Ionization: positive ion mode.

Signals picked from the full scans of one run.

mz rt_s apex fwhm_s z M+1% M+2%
101.061 313 4.2e0 11 - - -
743.040 313 3.0e0 8 - - -
472.162 314 1.8e1 4 - - -
155.964 314 9.1e0 9 - - -
161.970 315 7.9e0 10 - - -
145.047 315 7.1e0 8 - - -
133.925 316 3.0e0 7 - - -
141.991 317 1.5e1 11 - - -
267.897 317 1.4e1 11 - - -
211.431 317 8.1e0 20 - - -
109.512 317 5.1e0 18 - - -
153.128 320 9.1e0 15 - - -
297.870 320 7.3e0 10 - - -
127.039 320 6.2e0 17 - - -
119.961 321 1.5e1 14 - - -
111.969 321 6.1e0 9 - - -
298.863 323 1.2e1 12 - - -
223.995 323 1.1e1 8 - - -
188.981 323 7.7e0 16 - - -
294.863 323 5.1e0 12 - - -
302.845 324 1.4e1 8 - - -
184.920 325 1.1e1 6 - - -
443.759 325 7.4e0 8 - - -
391.279 326 1.1e1 9 - - -
245.872 326 7.3e0 9 - - -
112.015 327 2.0e1 8 - - -
297.080 327 1.3e1 11 - - -
102.509 328 1.2e1 22 - - -
293.889 328 9.1e0 5 - - -
101.066 328 4.1e0 8 - - -
178.991 330 1.6e1 19 - - -
252.858 330 7.4e0 16 - - -
102.010 332 8.1e0 10 - - -
284.914 332 6.1e0 7 - - -
100.957 333 1.5e1 14 - - -
147.933 333 1.0e1 8 - - -
161.974 333 7.1e0 9 - - -
182.960 334 1.9e1 13 - - -
183.930 334 9.2e0 9 - - -
155.971 334 8.1e0 11 - - -
